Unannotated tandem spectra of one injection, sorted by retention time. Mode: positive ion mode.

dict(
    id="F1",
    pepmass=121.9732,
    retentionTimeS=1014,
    ions=[(77.041,27),(79.055,38),(91.048,13),(91.056,21),(93.055,27),(106.067,100),(108.014,8)]
)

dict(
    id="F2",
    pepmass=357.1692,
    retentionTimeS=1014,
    ions=[(123.068,36),(136.078,26),(139.915,33),(141.129,29),(185.103,23),(218.093,25),(225.022,20),(227.126,21),(229.091,32),(237.959,24),(257.189,22),(280.056,23),(298.897,27),(326.275,24),(338.060,21),(355.101,24),(355.154,100),(355.275,74),(355.413,22)]
)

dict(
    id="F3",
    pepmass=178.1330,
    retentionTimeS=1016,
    ions=[(91.054,100),(92.060,13),(102.133,4),(106.065,5),(114.971,1),(119.049,71),(119.091,3),(119.130,2),(119.153,2),(120.052,5),(120.062,5),(120.093,8),(122.072,5),(131.826,2),(153.069,5),(155.892,3),(165.076,5),(176.107,5),(178.135,27)]
)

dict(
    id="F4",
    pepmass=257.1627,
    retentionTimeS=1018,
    ions=[(84.961,100),(131.997,44),(132.959,34),(132.973,32),(133.975,40),(143.003,33),(148.967,42),(167.943,59),(170.997,33),(172.990,74),(175.987,42),(176.003,28),(179.022,61),(179.981,33),(190.961,62),(196.001,33),(203.882,26),(204.979,26),(226.886,31),(228.898,33),(230.870,35),(235.899,53),(241.885,27),(251.908,74),(252.911,28),(252.943,39),(253.908,28),(253.934,33)]
)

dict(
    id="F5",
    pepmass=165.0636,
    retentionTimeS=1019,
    ions=[(76.934,12),(84.958,73),(84.965,26),(93.935,13),(94.943,15),(96.951,12),(101.941,13),(107.048,19),(114.948,12),(114.957,16),(117.935,15),(117.960,38),(117.985,16),(118.968,100),(120.964,33),(120.985,41),(122.938,13),(129.957,12),(133.961,29),(134.961,40),(134.974,14),(136.963,13),(140.952,30),(145.949,14),(148.960,34),(150.959,75),(152.955,49),(158.961,13)]
)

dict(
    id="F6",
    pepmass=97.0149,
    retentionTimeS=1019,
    ions=[(84.941,64),(87.005,87),(88.005,74),(88.028,100),(88.939,51),(97.016,95)]
)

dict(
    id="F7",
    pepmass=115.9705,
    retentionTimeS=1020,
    ions=[(74.939,83),(90.946,47),(91.964,20),(92.947,100),(94.942,33),(96.011,31),(97.956,24),(98.015,33),(99.929,31),(100.119,31),(102.945,39),(104.020,30),(105.020,26),(105.039,62),(106.941,29),(109.970,35),(110.988,25),(111.025,32),(111.958,28),(111.982,21),(112.964,62),(113.961,23),(113.974,28)]
)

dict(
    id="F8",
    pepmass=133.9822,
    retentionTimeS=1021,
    ions=[(75.945,15),(76.935,19),(80.990,12),(83.930,20),(84.958,31),(89.000,22),(91.903,21),(91.970,7),(92.901,31),(92.948,19),(92.956,19),(102.946,29),(102.956,10),(105.037,25),(106.923,9),(107.013,40),(108.916,17),(108.959,20),(117.932,17),(119.020,4),(120.961,22),(121.966,42),(123.961,100),(127.935,21),(128.950,6),(131.979,17)]
)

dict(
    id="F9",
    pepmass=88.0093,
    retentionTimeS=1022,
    ions=[(72.938,43),(86.507,100)]
)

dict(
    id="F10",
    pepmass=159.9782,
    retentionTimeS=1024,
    ions=[(85.940,19),(88.969,28),(89.963,16),(90.948,18),(100.931,26),(102.950,28),(108.007,20),(110.959,19),(113.963,30),(114.951,46),(115.966,29),(116.977,49),(118.970,69),(126.971,20),(130.967,16),(131.967,33),(132.960,19),(132.992,25),(136.954,100),(140.955,19),(142.965,19),(147.955,17),(148.960,44),(148.991,35),(149.982,59),(151.944,17),(151.970,17),(153.002,17)]
)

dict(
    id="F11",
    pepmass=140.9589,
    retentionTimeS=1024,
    ions=[(83.931,25),(83.955,12),(84.929,14),(85.949,17),(88.933,14),(89.939,16),(95.975,12),(97.965,12),(101.938,12),(102.947,23),(113.958,16),(114.958,14),(116.973,13),(116.981,15),(117.933,29),(118.943,24),(119.951,25),(119.960,14),(120.953,12),(122.983,17),(131.974,100),(133.929,15),(134.967,17),(135.956,16),(136.952,91),(136.968,17),(136.979,17),(136.988,18)]
)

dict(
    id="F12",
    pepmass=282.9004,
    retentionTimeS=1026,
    ions=[(113.130,9),(136.954,12),(153.956,12),(155.973,17),(177.075,9),(201.894,9),(208.885,32),(210.917,10),(215.903,11),(219.881,9),(220.065,9),(220.871,11),(223.901,10),(224.878,36),(226.893,17),(231.899,35),(231.937,15),(236.878,31),(237.874,9),(247.895,19),(249.906,45),(249.958,11),(254.889,20),(256.929,10),(257.870,9),(259.894,100),(259.932,11),(279.898,10)]
)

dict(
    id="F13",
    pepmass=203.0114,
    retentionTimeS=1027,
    ions=[(73.938,43),(86.035,32),(89.940,32),(90.947,32),(100.968,29),(102.950,44),(115.929,27),(118.941,50),(130.977,50),(132.965,51),(132.995,33),(136.956,56),(146.957,39),(148.976,71),(149.020,32),(149.961,28),(150.981,38),(152.982,29),(153.996,31),(158.974,65),(159.968,97),(163.011,28),(165.990,44),(176.987,41),(177.947,30),(177.981,100),(181.959,32),(201.044,29)]
)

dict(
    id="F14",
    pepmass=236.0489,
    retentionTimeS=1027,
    ions=[(90.909,13),(90.950,37),(109.933,25),(117.962,14),(125.006,23),(130.985,14),(131.004,15),(132.995,13),(135.944,14),(135.969,17),(151.961,21),(153.025,13),(153.069,13),(155.974,13),(159.998,18),(176.985,100),(188.927,13),(190.972,14),(193.028,22),(194.995,32),(195.958,13),(199.997,14),(201.889,14),(203.883,21),(211.890,13),(217.899,14),(226.890,23),(232.020,13)]
)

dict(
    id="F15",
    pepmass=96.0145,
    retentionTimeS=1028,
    ions=[(77.238,16),(87.012,100),(88.952,37)]
)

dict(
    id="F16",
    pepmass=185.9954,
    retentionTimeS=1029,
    ions=[(84.957,20),(88.920,21),(90.947,19),(102.954,41),(113.964,32),(114.959,57),(115.964,32),(116.975,32),(117.976,27),(117.991,20),(118.958,21),(118.980,23),(125.967,18),(128.953,32),(130.978,20),(131.950,21),(132.964,64),(135.067,20),(136.954,42),(144.985,27),(146.962,47),(148.960,100),(150.960,69),(158.975,19),(159.966,37),(159.970,54),(161.968,29),(171.983,28)]
)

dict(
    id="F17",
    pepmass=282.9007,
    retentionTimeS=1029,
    ions=[(135.948,17),(136.954,10),(136.965,11),(150.059,11),(154.959,11),(178.995,11),(196.887,10),(211.941,11),(217.861,11),(226.896,24),(226.912,14),(227.888,12),(228.891,15),(231.895,100),(232.900,10),(233.904,17),(235.883,16),(236.882,42),(243.871,10),(249.911,53),(252.894,11),(253.920,14),(254.892,12),(254.989,10),(259.894,46),(259.917,21),(260.200,11),(261.892,15)]
)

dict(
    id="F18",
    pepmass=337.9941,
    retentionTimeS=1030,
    ions=[(176.955,10),(197.891,11),(199.854,13),(208.868,11),(212.881,13),(213.887,10),(214.902,11),(215.894,21),(216.864,19),(218.867,10),(226.895,29),(236.876,14),(253.879,10),(254.893,14),(268.864,9),(268.937,10),(272.857,100),(272.878,13),(274.851,26),(274.869,17),(277.894,12),(280.908,10),(293.856,13),(295.866,11),(295.875,10),(295.923,19),(298.878,32),(298.900,14)]
)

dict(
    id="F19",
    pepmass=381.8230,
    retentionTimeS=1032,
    ions=[(125.971,30),(208.886,62),(215.899,100),(219.969,33),(226.893,65),(237.890,38),(241.903,31),(251.999,35),(253.893,32),(254.891,58),(270.873,40),(272.886,32),(293.901,83),(295.902,40),(296.941,44),(301.796,65),(301.812,58),(320.901,75),(322.880,31),(326.325,31),(334.956,39),(336.810,65),(337.973,50),(339.869,35),(340.900,31),(354.807,50),(357.822,40),(359.808,34)]
)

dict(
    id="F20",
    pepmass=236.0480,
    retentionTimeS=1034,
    ions=[(90.950,8),(106.999,7),(107.951,8),(114.065,5),(117.964,14),(125.014,8),(130.979,8),(132.995,12),(135.947,9),(136.955,7),(151.015,8),(151.965,5),(153.956,7),(158.974,20),(158.990,7),(159.963,5),(163.979,6),(172.990,5),(176.985,100),(176.999,25),(177.003,21),(179.003,24),(180.983,5),(193.029,9),(194.998,14),(200.933,6),(216.901,5),(226.897,9)]
)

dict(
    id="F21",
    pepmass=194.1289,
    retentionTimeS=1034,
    ions=[(89.976,7),(102.948,6),(105.054,7),(105.072,15),(105.960,7),(106.073,8),(107.049,42),(109.962,8),(118.945,9),(119.952,8),(123.965,6),(125.002,9),(126.093,9),(131.950,18),(131.975,7),(133.066,24),(133.904,4),(134.069,10),(135.045,100),(135.066,13),(136.049,7),(138.962,9),(139.020,6),(140.969,7),(160.956,7),(172.976,9),(178.083,5),(192.146,13)]
)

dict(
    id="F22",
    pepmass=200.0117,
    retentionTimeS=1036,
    ions=[(84.959,27),(88.931,19),(99.948,20),(106.943,21),(113.965,69),(114.983,16),(115.982,29),(116.974,27),(118.945,25),(120.960,26),(128.953,18),(130.964,19),(130.981,30),(131.972,80),(132.960,21),(132.998,62),(141.959,58),(146.979,23),(148.977,49),(148.993,30),(149.982,33),(157.974,51),(159.973,100),(162.969,64),(165.995,22),(176.983,88),(177.982,27),(180.975,28)]
)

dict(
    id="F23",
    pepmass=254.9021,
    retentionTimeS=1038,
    ions=[(91.056,25),(98.981,25),(101.056,26),(111.909,27),(114.948,26),(130.980,26),(141.954,33),(155.974,27),(165.056,24),(173.982,23),(174.987,100),(175.008,47),(186.997,23),(190.999,27),(191.023,31),(193.001,34),(195.982,23),(196.023,26),(201.926,37),(202.013,28),(203.917,26),(217.034,26),(219.872,23),(224.903,26),(224.924,30),(226.898,42),(233.957,27),(250.969,28)]
)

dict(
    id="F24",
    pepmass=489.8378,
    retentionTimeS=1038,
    ions=[(178.124,22),(208.910,19),(226.894,100),(253.881,37),(265.018,21),(275.858,20),(301.806,45),(302.803,21),(312.929,20),(315.817,22),(334.806,19),(336.803,32),(337.814,25),(347.897,20),(350.053,22),(379.800,19),(379.862,19),(389.237,23),(393.893,20),(429.989,20),(430.090,22),(443.804,20),(444.805,22),(449.885,24),(454.863,22),(459.810,22),(471.801,46),(489.841,23)]
)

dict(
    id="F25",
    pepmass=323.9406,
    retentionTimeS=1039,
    ions=[(188.999,15),(197.899,30),(198.898,55),(198.902,51),(208.882,33),(213.886,60),(215.899,34),(219.892,21),(221.917,17),(226.894,100),(226.916,14),(227.892,18),(231.806,14),(233.169,14),(233.910,14),(252.890,28),(253.880,50),(254.892,16),(258.876,23),(258.881,34),(261.846,15),(280.876,14),(281.870,16),(282.887,19),(294.902,35),(294.933,17),(298.880,24),(301.813,14)]
)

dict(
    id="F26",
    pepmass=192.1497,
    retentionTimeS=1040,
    ions=[(77.041,7),(90.045,7),(103.055,10),(105.071,20),(105.962,13),(106.084,10),(107.049,38),(110.079,6),(120.044,8),(122.036,7),(125.965,6),(133.055,8),(133.065,30),(135.046,100),(136.047,8),(136.957,12),(140.949,7),(141.967,8),(147.090,8),(151.980,6),(151.991,8),(153.956,7),(154.953,6),(155.974,7),(164.985,8),(166.015,7),(172.988,9),(179.079,8)]
)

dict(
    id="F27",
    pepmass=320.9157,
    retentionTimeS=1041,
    ions=[(180.891,15),(180.902,8),(197.891,35),(198.902,23),(199.887,8),(208.874,14),(215.889,8),(215.905,15),(226.895,100),(228.897,8),(236.879,23),(238.913,10),(239.921,9),(244.906,10),(251.894,10),(252.881,9),(253.883,12),(254.892,30),(255.891,18),(256.877,13),(256.889,21),(258.883,8),(270.884,10),(280.869,10),(280.907,24),(295.879,10),(295.927,9),(298.878,14)]
)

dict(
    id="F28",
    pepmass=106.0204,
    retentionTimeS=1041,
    ions=[(88.932,90),(90.949,100),(96.011,57),(99.948,39)]
)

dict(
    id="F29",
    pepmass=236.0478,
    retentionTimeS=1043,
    ions=[(95.945,11),(103.979,10),(106.991,28),(117.965,10),(118.946,19),(124.956,10),(125.027,10),(132.995,29),(135.945,13),(136.954,42),(151.000,11),(153.957,34),(158.974,31),(159.978,15),(162.971,12),(163.976,11),(175.024,10),(176.986,100),(177.009,25),(178.998,29),(188.923,13),(191.876,10),(193.028,17),(193.988,15),(194.998,42),(195.015,10),(197.012,14),(204.027,10)]
)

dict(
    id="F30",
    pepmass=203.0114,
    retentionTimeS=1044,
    ions=[(84.960,27),(90.948,13),(100.963,35),(102.950,17),(108.956,23),(113.965,44),(114.972,17),(118.942,40),(128.948,15),(130.978,17),(131.977,62),(131.989,17),(132.998,27),(136.953,54),(141.961,19),(148.973,16),(148.985,27),(149.024,14),(150.957,16),(159.971,100),(160.960,20),(160.983,19),(162.973,14),(176.985,33),(177.980,18),(178.978,17),(180.975,16),(194.985,14)]
)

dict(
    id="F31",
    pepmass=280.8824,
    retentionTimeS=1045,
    ions=[(118.944,22),(135.947,28),(136.952,27),(148.990,11),(149.024,79),(150.028,21),(153.956,100),(158.973,11),(159.967,9),(160.990,9),(162.972,21),(167.033,9),(176.984,47),(177.979,29),(178.012,7),(179.001,52),(180.003,7),(194.996,9),(196.004,24),(197.009,9),(198.896,8),(201.045,8),(203.995,12),(223.032,10),(226.894,17),(238.050,36),(239.050,10),(279.093,62)]
)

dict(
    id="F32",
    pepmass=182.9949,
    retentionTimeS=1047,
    ions=[(72.952,16),(84.958,16),(84.972,16),(85.963,17),(88.931,33),(88.952,16),(97.066,22),(97.965,17),(101.938,14),(112.968,13),(113.963,52),(116.993,16),(117.980,20),(118.936,26),(118.945,14),(123.946,20),(126.957,15),(130.964,16),(130.975,14),(131.973,57),(132.960,16),(141.958,32),(144.983,33),(148.961,34),(148.977,33),(149.991,16),(154.989,28),(159.969,100)]
)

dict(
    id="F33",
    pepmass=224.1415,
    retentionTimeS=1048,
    ions=[(79.054,27),(89.039,8),(91.054,55),(93.069,29),(93.095,8),(95.064,8),(102.046,9),(103.057,8),(116.966,7),(118.063,10),(119.049,34),(119.061,10),(121.065,64),(122.069,19),(155.971,10),(159.969,19),(163.048,8),(163.148,9),(164.883,8),(164.949,16),(165.056,100),(165.068,39),(166.059,8),(176.979,16),(200.972,8),(218.919,8),(219.876,11),(219.890,8)]
)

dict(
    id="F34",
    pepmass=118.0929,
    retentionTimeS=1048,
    ions=[(88.938,47),(91.061,45),(93.951,53),(96.010,57),(96.019,87),(99.948,74),(106.945,53),(110.029,62),(111.985,100),(112.078,28),(113.967,57)]
)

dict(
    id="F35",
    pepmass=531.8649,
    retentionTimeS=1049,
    ions=[(119.048,15),(251.868,14),(292.972,17),(302.826,29),(326.812,19),(330.818,19),(336.800,100),(354.813,48),(356.860,14),(373.259,14),(377.795,15),(378.905,14),(381.803,43),(386.830,22),(390.815,17),(399.901,19),(426.797,28),(444.832,19),(445.818,16),(451.288,14),(471.796,15),(476.235,14),(489.808,85),(489.846,19),(490.805,47),(503.836,19),(507.809,26),(520.892,14)]
)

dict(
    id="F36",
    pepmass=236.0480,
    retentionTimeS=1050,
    ions=[(90.948,9),(106.988,6),(108.964,6),(123.114,6),(125.005,34),(130.967,6),(134.957,5),(136.954,12),(144.980,6),(148.966,7),(148.992,8),(152.998,12),(158.977,13),(159.970,10),(175.107,6),(176.003,6),(176.984,100),(177.991,6),(178.997,10),(188.921,8),(193.029,11),(193.987,9),(194.994,9),(200.001,9),(205.211,6),(206.963,8),(208.010,6),(226.891,7)]
)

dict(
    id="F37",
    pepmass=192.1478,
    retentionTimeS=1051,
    ions=[(77.049,16),(94.043,20),(105.070,27),(105.078,7),(105.963,25),(107.050,24),(107.920,8),(116.003,22),(130.915,11),(131.975,24),(132.905,10),(133.057,19),(133.066,49),(135.045,100),(139.863,9),(141.067,9),(147.025,29),(169.966,23)]
)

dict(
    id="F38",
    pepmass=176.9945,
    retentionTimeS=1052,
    ions=[(70.966,25),(90.950,18),(91.053,19),(94.901,26),(100.973,17),(101.972,18),(102.950,24),(102.989,22),(105.046,23),(106.053,10),(107.951,25),(115.073,26),(131.979,19),(135.949,24),(137.038,36),(137.051,26),(148.067,17),(148.991,100),(149.986,19),(151.006,16),(165.076,28),(173.980,13),(176.992,24)]
)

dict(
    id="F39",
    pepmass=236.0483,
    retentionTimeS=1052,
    ions=[(90.949,11),(91.055,6),(97.100,6),(103.074,7),(106.995,11),(118.983,6),(125.003,17),(132.963,6),(132.993,15),(134.975,10),(135.945,17),(144.919,6),(148.992,8),(153.957,20),(158.042,6),(158.978,12),(173.081,6),(173.987,8),(176.986,100),(177.004,27),(177.045,7),(177.981,29),(191.052,6),(194.995,18),(195.006,16),(195.016,11),(208.932,6),(231.950,6)]
)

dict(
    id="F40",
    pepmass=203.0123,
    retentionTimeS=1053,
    ions=[(84.961,19),(88.974,19),(89.942,31),(90.948,34),(104.968,20),(106.983,23),(108.970,22),(114.980,19),(118.949,55),(129.997,23),(130.977,37),(131.976,53),(132.992,37),(133.008,39),(134.962,21),(136.955,60),(141.957,47),(146.960,20),(148.991,100),(155.972,21),(156.997,24),(159.969,44),(160.962,32),(165.992,20),(176.980,28),(177.980,41),(180.990,21),(187.097,38)]
)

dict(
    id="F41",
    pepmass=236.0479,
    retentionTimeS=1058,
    ions=[(100.970,18),(102.948,11),(108.959,9),(114.994,9),(115.982,26),(116.958,14),(117.959,19),(125.004,52),(130.982,26),(140.035,12),(144.957,12),(152.993,19),(153.980,19),(158.963,9),(158.974,27),(160.987,10),(162.968,14),(175.028,9),(176.985,100),(177.987,14),(179.994,15),(181.014,12),(193.040,9),(194.030,9),(194.992,27),(213.886,18),(220.037,9),(227.886,10)]
)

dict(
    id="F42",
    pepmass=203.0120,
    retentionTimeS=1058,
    ions=[(84.961,21),(88.969,23),(90.956,26),(92.968,19),(96.950,19),(113.965,25),(118.943,55),(124.950,21),(130.969,29),(131.972,40),(132.974,22),(132.992,68),(134.971,25),(136.953,100),(136.992,40),(147.981,25),(148.960,36),(148.971,34),(148.981,30),(148.994,35),(149.988,20),(159.973,29),(159.981,23),(166.963,22),(176.981,30),(176.989,30),(177.022,23),(195.922,22)]
)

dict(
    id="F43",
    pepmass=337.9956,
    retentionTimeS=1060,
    ions=[(97.067,28),(152.050,32),(163.023,25),(173.045,30),(179.888,50),(180.887,25),(197.891,28),(198.901,73),(214.913,25),(215.899,71),(215.913,43),(226.898,63),(234.892,26),(242.892,28),(242.961,29),(251.887,57),(252.871,36),(253.873,29),(254.890,100),(277.893,42),(278.906,35),(279.915,34),(280.902,38),(291.865,45),(293.937,25),(296.947,44),(308.934,29),(328.824,26)]
)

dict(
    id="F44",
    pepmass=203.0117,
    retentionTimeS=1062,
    ions=[(74.957,21),(91.960,21),(102.949,67),(108.957,19),(108.967,28),(113.963,73),(118.942,45),(122.973,18),(123.985,21),(125.964,19),(131.976,60),(132.994,100),(134.985,40),(136.952,70),(136.974,25),(145.954,26),(148.955,22),(148.988,41),(149.082,22),(150.975,21),(159.967,85),(160.972,43),(168.015,21),(176.984,57),(177.999,21),(179.022,24),(180.977,21),(184.963,32)]
)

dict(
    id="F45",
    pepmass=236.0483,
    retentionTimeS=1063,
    ions=[(92.899,14),(102.948,18),(106.992,21),(125.004,26),(131.929,13),(132.998,31),(133.015,12),(135.945,22),(144.974,12),(149.011,12),(153.001,19),(153.957,26),(158.970,68),(162.995,12),(169.954,13),(172.021,12),(176.984,100),(177.018,12),(178.995,13),(184.117,13),(193.031,28),(193.992,12),(195.008,14),(195.875,15),(196.784,15),(196.937,13),(200.010,15),(225.886,21)]
)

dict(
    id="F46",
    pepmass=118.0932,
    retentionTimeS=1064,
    ions=[(88.926,32),(90.009,21),(96.019,35),(97.051,18),(102.020,33),(105.038,31),(111.984,24),(112.956,24),(113.967,100),(115.016,19)]
)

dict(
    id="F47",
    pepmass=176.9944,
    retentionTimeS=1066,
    ions=[(74.998,3),(100.968,12),(108.056,14),(115.988,16),(123.080,23),(125.002,18),(129.974,6),(132.958,13),(132.976,12),(132.995,14),(135.924,8),(136.953,35),(137.039,100),(137.943,10),(146.975,12),(147.044,12),(148.841,5),(152.182,8),(168.981,16),(169.968,12)]
)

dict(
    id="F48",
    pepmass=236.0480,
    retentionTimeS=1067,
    ions=[(78.999,13),(88.968,14),(118.941,12),(125.007,18),(132.993,14),(135.945,22),(136.947,13),(136.988,13),(146.992,13),(148.020,11),(148.990,23),(152.996,22),(153.960,12),(158.975,51),(161.088,14),(162.967,16),(162.988,13),(167.044,12),(175.020,17),(175.978,18),(176.985,100),(176.997,22),(184.922,12),(193.034,23),(195.001,22),(195.986,13),(196.005,15),(200.004,12)]
)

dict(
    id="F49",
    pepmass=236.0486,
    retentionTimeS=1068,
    ions=[(90.948,17),(97.008,12),(102.961,12),(106.994,28),(116.966,12),(118.980,14),(120.956,23),(125.003,14),(135.947,22),(135.965,18),(136.954,33),(140.976,12),(146.994,12),(147.968,16),(153.975,21),(156.997,13),(159.963,13),(175.014,40),(175.977,28),(176.986,100),(177.993,35),(180.977,14),(191.002,12),(191.991,14),(193.028,38),(194.994,42),(195.015,12),(219.033,12)]
)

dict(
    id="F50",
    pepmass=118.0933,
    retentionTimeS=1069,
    ions=[(72.943,29),(87.004,51),(96.014,37),(97.046,17),(103.065,38),(105.037,52),(109.991,38),(111.986,82),(113.964,100),(115.019,40),(115.948,46)]
)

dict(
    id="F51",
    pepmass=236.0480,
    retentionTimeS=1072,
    ions=[(107.950,18),(116.940,10),(117.963,9),(118.088,10),(125.001,18),(134.988,19),(135.948,18),(136.954,9),(141.960,18),(148.991,16),(149.007,10),(152.994,18),(158.979,25),(160.963,11),(162.968,10),(163.964,9),(163.980,11),(168.927,11),(176.965,10),(176.985,100),(177.014,28),(178.976,14),(191.008,18),(193.032,15),(194.995,15),(198.051,10),(201.950,11),(204.915,12)]
)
